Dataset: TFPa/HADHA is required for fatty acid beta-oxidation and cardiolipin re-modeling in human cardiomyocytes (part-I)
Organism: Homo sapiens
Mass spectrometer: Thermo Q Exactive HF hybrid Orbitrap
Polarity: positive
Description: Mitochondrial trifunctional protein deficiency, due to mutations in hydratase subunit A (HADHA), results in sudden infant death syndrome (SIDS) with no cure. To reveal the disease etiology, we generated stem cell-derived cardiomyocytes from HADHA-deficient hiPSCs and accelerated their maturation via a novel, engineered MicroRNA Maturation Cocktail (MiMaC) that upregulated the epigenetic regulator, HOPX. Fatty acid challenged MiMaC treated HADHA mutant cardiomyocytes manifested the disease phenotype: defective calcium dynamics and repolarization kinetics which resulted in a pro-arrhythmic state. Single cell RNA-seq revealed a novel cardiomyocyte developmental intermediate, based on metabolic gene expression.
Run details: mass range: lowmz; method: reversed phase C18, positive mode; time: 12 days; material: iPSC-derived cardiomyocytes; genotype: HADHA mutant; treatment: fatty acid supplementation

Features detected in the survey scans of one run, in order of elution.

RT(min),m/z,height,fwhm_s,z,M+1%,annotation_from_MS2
5.84,750.5582,2.0e7,4,1,48,
5.84,680.4802,1.4e7,4,1,47,
5.84,822.6369,9.4e6,4,1,48,PC O-40:5; C48H88NO7P [M+H]+
5.84,764.5739,8.2e6,4,1,53,
5.84,534.5242,6.7e6,4,1,40,Cer 35:1;O2; C35H69NO3 [M+H-H2O]+
5.84,186.0581,6.1e6,8,1,8,
5.84,708.5123,3.6e6,4,1,52,
5.87,794.5690,1.0e7,4,1,51,C45H81NO8P+
5.89,838.6318,1.0e8,4,1,50,
5.89,702.5433,9.8e7,4,1,44,C39H77NO7P+
5.89,770.5688,2.5e7,4,1,47,C43H81NO8P+
5.90,759.6370,1.2e8,4,1,50,C43H87N2O6P [M+H]+
5.90,812.6160,7.3e7,4,1,50,C46H87NO8P+
5.92,785.6524,1.8e7,4,1,53,C45H90N2O6P+
5.92,752.5590,3.5e8,4,1,46,
5.92,864.6474,6.2e6,6,-,-,C50H90NO8P [M+H]+
5.92,188.1362,3.7e6,4,2,15,
5.93,778.5738,2.6e7,4,1,46,
5.96,762.6004,6.9e8,4,1,47,C42H85NO8P+
5.96,728.5587,3.9e7,5,1,47,C41H78NO7P [M+H]+
5.96,190.6465,7.3e6,4,2,12,
5.96,784.5831,5.7e6,3,1,47,C42H84NNaO8P+
5.96,190.6521,4.6e6,4,2,13,
6.01,788.6165,1.1e9,5,1,49,C44H87NO8P+
6.01,811.6680,5.2e7,5,1,56,SM 42:3;O2; C47H91N2O6P [M+H]+
6.01,796.6206,2.0e7,4,1,51,
6.01,785.6537,1.5e7,4,-,-,C45H90N2O6P+
6.01,810.5974,1.3e7,5,1,48,C44H86NNaO8P+
6.01,197.1505,1.1e7,5,2,13,
6.01,197.1564,7.2e6,5,2,13,
6.01,818.5913,5.7e6,6,1,42,PS 38:1; C44H84NO10P [M+H]+
6.01,197.4011,5.4e6,5,-,-,
6.01,197.4070,3.5e6,4,-,-,
6.06,814.6316,1.0e8,5,1,54,PC 38:2; C46H88NO8P [M+H]+
6.06,796.5844,6.8e7,4,1,50,C45H83NO8P+
6.09,770.5693,7.2e7,4,1,48,PE 38:3; C43H80NO8P [M+H]+
6.10,798.6365,2.7e7,4,1,49,PC O-38:3; C46H88NO7P [M+H]+
6.10,634.5403,2.3e7,4,1,41,
6.10,864.6474,7.7e6,3,1,51,C50H90NO8P [M+H]+
6.13,639.4958,4.9e6,4,1,43,
6.14,720.5539,1.7e7,5,1,46,PE 34:0; C39H78NO8P [M+H]+
6.15,761.6525,3.6e6,5,1,49,
6.16,824.6514,8.4e6,4,1,49,
6.16,778.5749,6.7e6,4,1,48,C45H81NO7P+
6.16,588.5324,4.7e6,3,1,42,
6.16,665.5114,3.6e6,4,1,49,
6.17,566.5506,2.9e7,4,1,40,Cer 36:1;O2; C36H71NO3 [M+H]+
6.17,822.6371,1.1e7,5,1,59,C48H89NO7P+
6.17,548.5400,9.2e6,4,1,43,C36H70NO2+
6.17,660.5561,1.7e7,5,1,45,DG 38:5; C41H70O5 [M+NH4]+
6.17,796.6214,4.8e6,4,1,53,
6.21,746.5699,1.4e8,4,1,46,
6.21,754.5741,7.4e7,4,1,47,C43H81NO7P+
6.21,840.6473,1.5e7,6,-,-,
6.21,799.6695,8.0e6,4,1,51,SM 41:2;O2; C46H91N2O6P [M+H]+
6.21,550.5557,3.7e6,4,1,43,
6.24,772.5846,1.1e7,4,1,44,C43H83NO8P+
6.24,831.6947,8.8e6,4,1,55,
6.24,841.6504,8.2e6,6,1,28,
6.24,746.6047,9.9e6,5,-,-,
6.26,149.0233,2.3e7,15,-,-,C8H5O3+
6.26,610.5402,1.9e7,4,1,40,
6.26,824.6524,7.4e6,5,1,54,PC O-40:4; C48H90NO7P [M+H]+
6.26,615.4957,5.4e6,4,1,39,
6.26,747.6085,4.5e6,5,-,-,
6.30,163.1328,3.3e6,76,-,-,
6.32,772.6210,1.2e7,6,1,45,PC O-36:2; C44H86NO7P [M+H]+
6.32,636.5560,8.6e6,5,1,40,DG 36:3; C39H70O5 [M+NH4]+
6.32,641.5113,3.6e6,4,1,44,
6.35,748.6211,6.1e7,4,1,45,PC O-34:0; C42H86NO7P [M+H]+
6.36,840.6472,3.4e7,4,1,54,
6.37,780.5898,7.2e7,4,1,52,C45H82NO7P [M+H]+
6.37,149.0233,2.7e7,9,-,-,C8H5O3+
6.39,754.5739,1.1e7,5,1,48,C43H80NO7P [M+H]+
6.39,802.5716,4.9e6,6,-,-,
6.39,866.6629,4.3e6,10,1,46,
6.40,774.6365,1.2e7,5,1,48,C44H88NO7P [M+H]+
6.46,301.1408,3.9e6,6,1,19,
6.47,149.0233,2.2e7,4,-,-,C8H5O3+
6.47,704.5588,4.5e6,5,1,44,PE O-34:1; C39H78NO7P [M+H]+
6.52,730.5744,2.4e7,4,1,47,C41H80NO7P [M+H]+
6.52,149.0233,1.9e7,4,-,-,C8H5O3+
6.52,835.6659,1.2e7,9,1,52,C47H93N2NaO6P+
6.53,813.6845,3.5e8,5,1,52,C47H94N2O6P+
6.53,203.4174,3.7e6,5,2,15,
6.54,798.6007,1.8e7,5,1,53,PE 40:3; C45H84NO8P [M+H]+
6.57,787.6689,1.2e8,5,1,49,
6.59,790.6320,1.3e7,4,1,50,PC 36:0; C44H88NO8P [M+H]+
6.62,149.0233,2.7e7,7,-,-,C8H5O3+
6.62,816.6475,2.6e7,4,1,51,PC 38:1; C46H90NO8P [M+H]+
6.62,809.6509,1.1e7,3,1,50,
6.62,662.5716,7.1e6,4,1,46,DG 38:4; C41H72O5 [M+NH4]+
6.62,667.5272,3.7e6,4,1,44,
6.65,548.5038,3.8e7,5,1,39,C35H66NO3+
6.71,591.4959,1.1e7,4,1,39,
6.71,586.5405,7.6e6,5,1,43,DG 32:0; C35H68O5 [M+NH4]+
6.75,149.0233,2.6e7,4,-,-,C8H5O3+
6.77,617.5114,1.7e7,5,1,39,C37H70NaO5+
6.77,577.5185,3.6e6,4,1,39,C37H69O4+
6.78,662.5719,6.6e7,4,1,46,DG 38:4; C41H72O5 [M+NH4]+
